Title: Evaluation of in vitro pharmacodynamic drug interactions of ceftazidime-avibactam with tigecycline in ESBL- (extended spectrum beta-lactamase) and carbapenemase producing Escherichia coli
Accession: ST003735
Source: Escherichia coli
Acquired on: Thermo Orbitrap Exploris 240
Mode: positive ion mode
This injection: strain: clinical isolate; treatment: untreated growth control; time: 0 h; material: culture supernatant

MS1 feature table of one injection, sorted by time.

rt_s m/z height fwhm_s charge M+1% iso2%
274 297.126 7.4e5 14 - - -
274 522.255 6.4e5 14 - - -
274 60.044 5.8e5 21 - - -
275 287.171 2.4e6 19 - - -
275 546.349 2.2e6 46 - - -
275 295.156 9.7e5 5 - - -
275 104.053 8.4e5 16 - - -
275 263.124 6.2e5 5 - - -
276 589.322 1.7e6 10 1 48 -
276 666.334 7.4e5 11 1 50 -
276 319.205 6.9e5 15 - - -
276 115.086 6.0e5 7 - - -
277 136.076 1.3e6 9 - - -
277 296.162 9.0e5 13 - - -
277 120.078 6.6e5 16 - - -
278 523.312 3.7e6 11 1 30 -
278 547.352 6.1e5 25 - - -
279 311.102 5.8e6 10 1 17 -
279 370.174 4.8e6 21 1 20 -
279 354.200 3.1e6 26 1 21 -
279 564.338 1.3e6 12 - - -
279 207.087 1.3e6 14 - - -
279 333.121 8.8e5 11 - - -
279 429.270 6.5e5 52 - - -
279 554.318 6.5e5 38 - - -
280 263.128 5.2e6 10 - - -
280 187.144 3.4e6 15 1 10 -
280 166.081 2.6e6 7 - - -
280 557.296 2.2e6 12 1 44 -
280 596.355 1.4e6 11 - - -
280 414.234 6.1e5 14 - - -
280 614.271 5.8e5 8 - - -
280 263.125 2.1e6 12 - - -
280 263.195 1.6e6 10 - - -
280 542.354 1.3e6 20 - - -
280 561.291 5.8e5 7 - - -
282 166.082 4.4e6 17 - - -
282 288.149 2.0e6 15 1 16 -
282 333.144 1.7e6 9 - - -
282 166.080 1.6e6 12 - - -
282 166.078 1.3e6 14 - - -
282 263.120 1.2e6 12 - - -
282 523.239 1.1e6 15 - - -
282 166.075 7.5e5 14 - - -
282 636.313 6.2e5 6 - - -
283 87.100 4.5e6 20 - - -
283 120.083 2.5e6 6 - - -
283 263.156 1.6e6 12 - - -
283 595.275 1.3e6 9 1 52 -
283 167.092 1.0e6 4 - - -
283 443.250 8.2e5 11 - - -
283 122.087 6.6e5 14 - - -
283 355.234 6.6e5 24 - - -
283 541.298 6.3e5 12 - - -
284 491.286 5.2e6 16 1 28 -
284 103.054 3.9e6 9 - - -
284 166.094 1.2e6 13 - - -
284 167.092 9.6e5 13 - - -
284 207.113 5.9e5 16 - - -
285 263.130 7.5e6 14 1 10 -
285 149.060 6.0e6 10 1 13 -
285 166.081 4.1e6 9 - - -
285 126.101 2.6e6 14 - - -
285 107.049 1.4e6 13 - - -
285 121.065 5.8e5 38 - - -
286 192.102 7.0e6 18 1 12 -
286 166.092 1.8e6 14 - - -
286 122.096 1.5e6 23 - - -
286 236.092 1.0e6 14 - - -
286 166.114 1.0e6 16 - - -
286 171.103 6.5e5 11 - - -
287 103.054 5.1e6 6 1 10 -
287 537.255 2.6e6 17 1 34 -
287 228.416 1.8e6 17 - - -
287 600.323 1.2e6 28 - - -
287 257.186 9.0e5 14 - - -
287 255.170 7.6e5 25 - - -
287 452.250 7.4e5 20 - - -
287 218.117 6.0e5 23 - - -
288 131.049 3.9e6 15 1 16 -
288 285.121 3.6e6 11 - - -
288 268.133 3.1e6 14 1 21 -
288 65.785 2.4e6 17 - - -
288 167.083 2.4e6 15 - - -
288 178.086 1.4e6 16 - - -
288 481.265 1.3e6 10 - - -
288 547.252 8.6e5 12 - - -
288 118.065 7.1e5 11 - - -
289 264.136 6.6e6 15 - - -
289 525.270 6.3e6 13 1 33 -
289 576.338 2.2e6 20 1 34 -
289 132.099 2.2e6 10 - - -
289 152.057 2.2e6 7 - - -
289 190.086 1.8e6 16 - - -
289 251.136 1.5e6 24 - - -
289 634.307 1.1e6 18 - - -
289 414.188 1.0e6 7 - - -
289 65.785 7.8e5 18 - - -
289 71.068 6.5e5 9 - - -
290 301.095 3.9e6 10 1 16 -
290 305.174 3.1e6 8 - - -
290 509.239 1.3e6 10 1 41 -
290 245.128 8.9e5 20 - - -
290 267.110 8.1e5 25 - - -
290 157.097 7.4e5 10 - - -
290 468.281 6.1e5 18 - - -
290 217.133 5.7e5 12 - - -
291 610.355 3.5e6 15 - - -
291 314.207 2.5e6 33 1 18 -
291 263.153 2.2e6 11 - - -
291 263.158 1.3e6 16 - - -
291 471.292 1.1e6 29 - - -
291 147.113 6.3e5 6 - - -
292 550.323 7.1e6 16 1 25 -
292 247.107 6.2e6 12 1 14 -
292 263.151 3.5e6 15 - - -
292 516.339 2.5e6 15 1 28 -
292 580.333 2.2e6 31 - - -
292 105.070 2.0e6 17 - - -
292 372.176 1.8e6 44 - - -
292 132.122 1.4e6 8 - - -
292 269.089 6.5e5 7 - - -
292 252.153 5.9e5 29 - - -
293 158.096 1.3e6 9 - - -
293 670.344 7.9e5 7 - - -
293 214.086 1.5e6 10 - - -
293 489.255 7.4e5 8 - - -
293 648.311 7.2e5 11 - - -
293 112.087 6.1e5 8 - - -
294 611.358 1.1e6 16 - - -
294 552.329 7.1e5 8 - - -
294 194.117 7.0e5 13 - - -
294 224.143 6.2e5 12 - - -
295 263.131 2.6e6 8 - - -
295 352.163 8.6e5 14 - - -
295 69.070 7.8e5 11 - - -
295 409.216 7.6e5 14 - - -
295 76.039 7.3e5 13 - - -
296 234.149 6.6e6 24 - - -
296 288.191 5.5e6 13 1 18 -
296 257.174 4.5e6 9 1 16 -
296 326.147 3.1e6 12 - - -
296 334.176 2.3e6 19 - - -
296 291.134 1.9e6 9 - - -
296 310.173 1.3e6 12 - - -
296 143.118 9.3e5 7 - - -
296 373.256 9.2e5 6 - - -
296 608.365 8.7e5 14 - - -
296 636.359 7.7e5 13 - - -
297 197.128 1.4e6 17 - - -
297 440.214 9.3e5 15 1 37 -
297 378.202 8.9e5 11 - - -
297 64.045 5.9e5 6 - - -
298 503.271 3.0e6 15 1 37 -
298 408.213 2.9e6 15 - - -
298 171.113 1.5e6 14 - - -
298 612.305 1.2e6 17 - - -
298 371.265 1.0e6 9 - - -
298 388.130 6.7e5 16 - - -
298 388.198 6.4e5 6 - - -
298 578.296 5.8e5 6 - - -
299 158.117 4.8e6 42 - - -
299 380.218 3.9e6 8 1 18 -
299 133.099 3.8e6 14 - - -
299 626.397 1.6e6 7 1 33 -
299 447.202 1.3e6 9 1 40 -
299 393.211 1.2e6 10 - - -
299 293.161 7.6e5 11 - - -
299 398.169 6.7e5 6 - - -
299 372.156 6.0e5 14 - - -
300 336.191 2.7e6 8 1 21 -
300 492.212 2.6e6 7 1 26 -
300 409.184 2.5e6 16 1 16 -
300 367.105 1.3e6 6 - - -
300 634.363 1.3e6 11 - - -
300 321.155 1.1e6 18 - - -
300 235.152 1.1e6 19 - - -
300 374.147 1.1e6 8 - - -
300 557.296 1.0e6 7 - - -
300 287.179 6.2e5 6 - - -
300 418.173 6.0e5 7 - - -
301 195.113 3.9e6 11 1 12 -
301 132.122 2.8e6 11 - - -
301 132.080 2.1e6 7 - - -
301 591.281 2.0e6 7 1 39 -
301 564.338 1.5e6 12 1 43 -
301 132.108 1.5e6 3 - - -
301 598.323 1.4e6 12 1 54 -
301 87.093 1.3e6 15 - - -
301 581.337 1.0e6 5 - - -
301 642.349 9.0e5 9 - - -
301 186.112 6.9e5 17 - - -
302 255.158 6.0e6 11 1 11 -
302 132.107 1.9e6 13 - - -
302 599.376 1.1e6 14 - - -
302 159.121 6.3e5 33 - - -
302 132.116 5.8e5 10 - - -
303 200.164 5.9e6 15 1 13 -
303 160.108 1.6e6 11 - - -
303 132.091 6.6e5 18 - - -
